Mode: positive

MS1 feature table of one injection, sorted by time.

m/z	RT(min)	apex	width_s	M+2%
183.996	8.68	6.1e0	3	-
182.988	8.69	2.7e1	4	-
143.964	8.71	1.9e1	11	-
467.284	8.72	1.8e1	6	-
159.967	8.72	1.1e1	7	-
154.999	8.73	3.3e1	13	-
236.946	8.74	8.1e0	5	-
115.972	8.75	2.0e1	6	-
110.019	8.76	2.7e1	6	-
201.013	8.77	2.6e1	10	-
130.013	8.77	1.2e1	5	-
156.998	8.77	6.1e0	3	-
158.007	8.78	2.0e1	9	-
303.895	8.78	1.1e1	7	-
449.276	8.79	1.1e1	5	-
313.281	8.79	8.1e0	4	-
185.979	8.79	1.0e1	4	-
182.981	8.80	2.4e1	9	-
102.096	8.80	1.9e1	7	-
184.982	8.80	1.6e1	4	-
156.971	8.80	1.0e1	6	-
467.282	8.82	1.5e1	7	-
159.978	8.82	1.4e1	5	-
112.518	8.82	6.1e0	8	-
102.015	8.83	1.0e1	6	-
113.014	8.85	1.2e1	7	-
140.998	8.85	1.2e1	5	-
130.010	8.85	9.1e0	4	-
159.970	8.86	1.6e1	8	-
241.887	8.86	1.6e1	5	-
258.891	8.86	1.0e1	3	-
111.984	8.87	1.7e1	12	-
115.966	8.89	2.7e1	11	-
137.967	8.89	6.1e0	5	-
149.035	8.89	5.1e0	5	-
155.972	8.90	6.1e0	6	-
139.997	8.93	1.7e1	5	-
114.972	8.93	1.3e1	5	-
100.014	8.93	1.0e1	4	-
153.991	8.93	6.1e0	4	-
171.997	8.94	1.0e1	6	-
186.962	8.96	3.9e1	9	-
467.287	8.96	2.0e1	3	-
145.963	8.96	1.0e1	3	-
113.013	8.96	7.1e0	3	-
137.989	8.96	6.1e0	4	-
201.013	8.97	2.2e1	4	-
184.991	8.97	2.1e1	5	-
128.955	8.98	4.7e1	24	-
126.957	8.98	6.1e0	6	-
158.005	8.99	1.4e1	6	-
100.019	8.99	8.8e0	6	-
105.073	9.01	5.1e1	10	-
186.961	9.01	4.6e1	6	-
419.241	9.01	2.8e1	7	-
117.961	9.01	1.0e1	3	-
409.164	9.01	4.9e1	3	-
474.256	9.01	3.5e1	8	-
288.297	9.01	8.1e0	4	-
115.970	9.02	1.8e1	4	-
112.959	9.02	1.3e1	4	-
143.043	9.02	8.1e0	3	-
101.069	9.03	8.1e0	7	-
433.253	9.04	4.2e1	9	-
267.133	9.04	2.7e1	6	-
288.284	9.04	1.3e1	4	-
156.976	9.04	1.3e1	4	-
112.519	9.06	9.1e0	6	-
114.969	9.07	9.9e0	4	-
101.012	9.07	8.1e0	5	-
111.521	9.07	1.5e1	14	-
149.026	9.07	7.2e0	7	-
487.234	9.07	6.1e0	5	-
419.234	9.08	3.0e1	14	-
466.229	9.08	2.9e1	5	-
389.189	9.08	1.6e1	3	-
158.008	9.09	1.5e1	5	-
169.975	9.09	1.0e1	5	-
258.897	9.10	1.4e1	5	-
199.987	9.10	6.1e0	4	-
121.065	9.12	2.0e1	6	-
409.168	9.12	3.6e1	5	-
115.966	9.12	2.4e1	14	-
143.965	9.12	2.0e1	10	-
142.965	9.12	9.1e0	7	-
100.510	9.13	2.9e1	20	-
182.983	9.13	2.5e1	5	-
165.986	9.13	7.1e0	6	-
100.014	9.14	7.1e0	9	-
267.129	9.15	1.8e1	4	-
147.962	9.15	7.6e0	5	-
241.889	9.17	2.2e1	4	-
102.034	9.17	5.8e0	7	-
186.965	9.18	4.3e1	8	-
486.106	9.18	1.7e1	4	-
138.974	9.18	6.3e0	4	-
433.243	9.19	3.5e1	2	-
114.976	9.20	1.3e1	5	-
435.263	9.20	7.1e0	5	-
400.223	9.20	6.1e0	4	-
182.989	9.21	2.5e1	3	-
405.225	9.21	7.2e0	3	-
121.069	9.22	2.1e1	8	-
144.981	9.22	8.1e0	4	-
140.997	9.23	1.4e1	7	-
169.986	9.23	1.4e1	6	-
409.168	9.24	3.4e1	7	-
159.975	9.24	1.4e1	8	-
149.025	9.24	6.1e0	9	-
111.519	9.25	1.5e1	13	-
433.251	9.26	3.9e1	5	-
112.959	9.26	1.9e1	4	-
171.997	9.27	1.4e1	4	-
130.004	9.27	1.2e1	5	-
102.016	9.27	8.5e0	4	-
102.095	9.29	1.9e1	4	-
110.520	9.29	5.1e0	4	-
102.091	9.29	1.3e1	7	-
169.977	9.29	1.1e1	5	-
201.009	9.30	2.3e1	8	-
110.021	9.31	3.1e1	41	-
141.000	9.31	7.6e0	5	-
112.519	9.32	1.3e1	11	-
101.013	9.32	5.1e0	4	-
241.889	9.33	2.2e1	6	-
258.893	9.33	1.5e1	7	-
113.021	9.33	1.4e1	6	-
156.964	9.33	7.1e0	4	-
111.524	9.35	1.6e1	8	-
223.991	9.35	7.1e0	3	-
139.991	9.36	2.7e1	9	-
143.967	9.36	1.9e1	5	-
449.283	9.36	7.2e0	5	-
186.963	9.37	4.3e1	6	-
128.957	9.37	4.2e1	5	-
126.964	9.37	1.0e1	5	-
112.963	9.37	1.0e1	6	-
165.990	9.37	8.9e0	6	-
113.017	9.38	1.2e1	5	-
184.996	9.40	1.0e1	4	-
176.968	9.40	5.1e0	4	-
100.011	9.40	1.2e1	6	-
102.097	9.41	1.5e1	6	-
159.971	9.42	1.6e1	6	-
156.995	9.42	1.2e1	4	-
169.979	9.42	9.3e0	4	-
387.183	9.42	5.7e0	4	-
111.987	9.43	2.1e1	8	-
102.038	9.43	5.4e0	8	-
184.991	9.45	1.5e1	4	-
102.015	9.46	1.1e1	11	-
171.998	9.46	1.0e1	5	-
245.876	9.46	6.1e0	4	-
102.094	9.47	1.9e1	6	-
241.888	9.47	1.9e1	4	-
128.954	9.48	4.2e1	10	-
158.005	9.48	1.5e1	3	-
186.958	9.50	3.5e1	7	-
201.014	9.50	2.3e1	4	-
112.518	9.50	1.0e1	10	-
143.966	9.51	1.7e1	9	-
169.982	9.52	1.5e1	8	-
485.305	9.52	6.1e0	7	-
139.992	9.53	2.3e1	6	-
159.970	9.54	1.3e1	8	-
182.980	9.55	2.1e1	6	-
117.953	9.55	6.6e0	4	-
171.153	9.55	5.1e0	6	-
112.965	9.56	1.3e1	3	-
101.508	9.56	7.1e0	3	-
115.967	9.57	2.4e1	10	-
111.986	9.57	2.3e1	4	-
137.976	9.59	7.1e0	4	-
313.284	9.59	6.1e0	5	-
101.010	9.60	6.1e0	4	-
186.963	9.61	3.8e1	8	-
153.983	9.62	7.1e0	11	-
140.995	9.64	1.6e1	5	-
100.013	9.64	7.1e0	3	-
186.968	9.65	4.0e1	4	-
149.954	9.66	8.1e0	3	-
112.966	9.67	1.7e1	3	-
125.966	9.67	6.8e0	6	-
101.014	9.67	8.1e0	3	-
143.963	9.69	2.4e1	9	-
130.971	9.70	4.8e1	8	-
110.020	9.70	3.2e1	30	-
102.091	9.70	1.0e1	3	-
154.999	9.71	2.9e1	17	-
139.988	9.71	2.7e1	7	-
113.017	9.71	1.3e1	4	-
112.520	9.71	1.0e1	4	-
182.976	9.72	2.0e1	4	-
185.995	9.72	9.1e0	5	-
124.960	9.72	6.1e0	5	-
241.889	9.73	2.1e1	4	-
130.007	9.74	8.4e0	5	-
138.983	9.76	7.1e0	4	-
182.985	9.78	2.7e1	8	-
158.004	9.78	1.9e1	6	-
184.989	9.78	2.2e1	6	-
176.969	9.79	6.1e0	4	-
169.995	9.80	1.1e1	4	-
112.522	9.81	1.1e1	4	-
142.970	9.81	1.1e1	4	-
156.967	9.81	9.1e0	5	-
112.968	9.83	1.3e1	4	-
130.015	9.83	8.1e0	4	-
110.521	9.83	6.1e0	11	-
199.996	9.83	7.4e0	5	-
100.015	9.84	1.1e1	4	-
115.965	9.87	1.8e1	5	-
185.986	9.87	1.1e1	6	-
128.956	9.88	4.1e1	22	-
111.521	9.88	2.1e1	6	-
303.892	9.88	1.4e1	5	-
165.985	9.89	6.1e0	6	-
158.003	9.90	2.1e1	8	-
130.012	9.90	8.1e0	8	-
140.963	9.90	7.1e0	6	-
130.970	9.91	3.9e1	14	-
155.002	9.92	2.7e1	5	-
184.988	9.92	1.8e1	7	-
111.525	9.93	1.6e1	3	-
111.989	9.93	1.6e1	4	-
186.959	9.94	3.5e1	7	-
460.267	9.94	1.2e1	3	-
126.966	9.94	7.1e0	5	-
142.997	9.94	6.1e0	6	-
113.015	9.95	1.3e1	4	-
100.015	9.96	9.1e0	5	-
111.982	9.97	2.6e1	3	-
143.964	9.98	2.3e1	7	-
114.965	9.98	1.0e1	5	-
128.954	9.99	3.9e1	4	-
156.986	10.00	1.1e1	4	-
165.988	10.00	9.1e0	4	-
115.970	10.00	2.1e1	3	-
147.971	10.00	8.1e0	4	-
186.963	10.01	4.1e1	4	-
100.510	10.02	3.4e1	36	-
142.964	10.03	8.1e0	4	-
172.002	10.03	5.8e0	4	-
139.992	10.04	2.2e1	7	-
241.889	10.04	2.0e1	8	-
113.017	10.04	1.2e1	7	-
303.898	10.04	1.0e1	4	-
258.895	10.05	8.7e0	4	-
130.012	10.05	1.1e1	4	-
201.010	10.06	1.8e1	6	-
112.519	10.07	1.7e1	25	-
101.071	10.07	1.3e1	3	-
128.956	10.08	4.4e1	5	-
186.958	10.08	2.9e1	4	-
111.984	10.10	1.7e1	8	-
169.982	10.10	1.2e1	9	-
145.936	10.11	1.6e1	7	-
111.522	10.12	2.4e1	9	-
159.971	10.12	9.6e0	6	-
102.036	10.12	5.4e0	6	-
100.016	10.13	1.3e1	6	-
114.971	10.13	1.0e1	6	-
130.969	10.15	3.0e1	6	-
158.006	10.15	1.8e1	7	-
135.114	10.15	7.2e0	6	-
258.883	10.15	7.1e0	8	-
100.011	10.16	7.1e0	7	-
186.963	10.16	3.5e1	5	-
102.097	10.16	1.0e1	4	-
241.886	10.18	1.6e1	4	-
112.958	10.18	1.2e1	8	-
367.654	10.18	1.1e1	4	-
135.119	10.18	8.1e0	3	-
303.884	10.18	8.1e0	5	-
516.318	10.18	6.1e0	5	-
659.375	10.19	3.3e1	4	-
115.968	10.19	2.5e1	10	-
694.407	10.20	4.9e1	11	-
699.373	10.20	4.7e1	4	-
730.296	10.20	3.4e1	3	-
128.955	10.20	3.2e1	5	-
569.229	10.20	9.1e0	5	-
191.192	10.20	8.5e0	5	-
153.987	10.21	8.1e0	5	-
101.011	10.21	6.2e0	3	-
660.369	10.22	1.6e1	4	-
147.971	10.22	7.1e0	6	-
130.014	10.22	8.3e0	8	-
1032.549	10.22	7.1e0	4	-
279.241	10.22	6.1e0	5	-
102.089	10.23	1.0e1	6	-
169.983	10.23	1.0e1	6	-
115.970	10.24	2.2e1	3	-
368.147	10.24	1.4e1	5	-
126.957	10.24	6.1e0	3	-
499.317	10.24	6.1e0	4	-
140.999	10.25	1.4e1	6	-
159.973	10.25	1.2e1	3	-
368.156	10.26	1.8e1	3	-
142.960	10.26	1.2e1	6	-
258.889	10.27	9.1e0	9	-
142.970	10.27	7.8e0	3	-
695.415	10.28	1.0e1	8	-
241.887	10.29	1.9e1	5	-
158.007	10.29	1.8e1	6	-
100.011	10.29	1.2e1	8	-
184.987	10.30	2.4e1	7	-
110.520	10.30	8.0e0	7	-
115.972	10.31	1.5e1	4	-
172.001	10.31	9.1e0	4	-
102.092	10.33	1.2e1	4	-
367.157	10.34	2.0e1	3	-
477.279	10.35	1.5e1	5	-
112.957	10.35	1.4e1	4	-
617.248	10.35	8.1e0	4	-
128.955	10.36	3.7e1	11	-
492.267	10.37	2.0e1	3	-
111.522	10.38	2.4e1	8	-
165.993	10.38	8.1e0	7	-
366.381	10.38	6.1e0	3	-
143.959	10.38	2.0e1	5	-
241.891	10.38	1.5e1	8	-
569.237	10.38	7.1e0	4	-
102.128	10.38	5.4e0	5	-
130.969	10.39	3.7e1	18	-
113.014	10.39	1.2e1	8	-
101.072	10.39	9.1e0	9	-
102.027	10.40	9.1e0	5	-
158.007	10.41	1.9e1	4	-
478.294	10.42	6.1e0	4	-
111.983	10.43	1.6e1	9	-
112.520	10.43	1.3e1	9	-
114.975	10.43	1.1e1	7	-
452.254	10.43	7.9e0	4	-
143.963	10.44	1.8e1	18	-
346.299	10.44	1.1e1	5	-
366.383	10.44	8.1e0	3	-
139.988	10.44	3.2e1	36	-
186.961	10.44	3.2e1	8	-
182.983	10.44	2.3e1	7	-
185.986	10.44	1.1e1	5	-
145.933	10.44	1.1e1	7	-
112.960	10.44	1.1e1	5	-
101.508	10.44	8.7e0	5	-
182.197	10.44	6.1e0	3	-
102.016	10.45	6.1e0	4	-
731.299	10.46	2.9e1	4	-
497.329	10.46	2.8e1	6	-
115.966	10.47	2.7e1	20	-
117.962	10.47	9.1e0	4	-
171.159	10.47	9.1e0	5	-
699.370	10.48	4.4e1	7	-
705.334	10.48	1.0e1	5	-
521.294	10.48	7.4e0	4	-
367.152	10.51	2.6e1	5	-
184.988	10.52	2.1e1	7	-
659.362	10.53	1.9e1	4	-
201.014	10.53	1.8e1	8	-
145.956	10.53	7.1e0	4	-
158.001	10.54	1.7e1	5	-
569.213	10.54	6.1e0	4	-
335.264	10.55	4.8e1	5	-
182.987	10.56	2.1e1	3	-
138.974	10.57	6.1e0	4	-
111.521	10.58	2.1e1	10	-
477.280	10.59	3.6e1	9	-
303.885	10.59	9.1e0	3	-
100.013	10.60	1.2e1	9	-
110.519	10.60	7.1e0	3	-
116.969	10.60	7.1e0	3	-
113.019	10.61	1.5e1	8	-
130.016	10.63	8.1e0	7	-
256.907	10.64	7.1e0	3	-
110.019	10.65	4.1e1	64	-
353.274	10.65	4.5e1	8	-
730.297	10.66	1.7e1	2	-
102.036	10.66	7.1e0	6	-
367.146	10.67	1.1e1	5	-
261.233	10.67	8.1e0	6	-
158.006	10.68	1.6e1	16	-
156.982	10.68	1.1e1	3	-
102.015	10.68	6.1e0	5	-
182.985	10.69	2.2e1	6	-
354.278	10.69	1.6e1	7	-
142.962	10.69	9.1e0	4	-
128.952	10.70	4.1e1	7	-
143.965	10.71	3.0e1	11	-
112.964	10.71	1.4e1	11	-
521.269	10.71	9.1e0	4	-
201.013	10.71	1.9e1	3	-
140.995	10.72	1.5e1	4	-
595.275	10.72	9.3e0	5	-
694.413	10.73	2.1e1	4	-
115.969	10.74	2.6e1	17	-
102.091	10.74	1.1e1	5	-
112.959	10.74	8.8e0	5	-
182.988	10.75	3.1e1	2	-
730.298	10.76	1.8e1	4	-
101.010	10.76	7.1e0	3	-
149.031	10.76	6.2e0	7	-
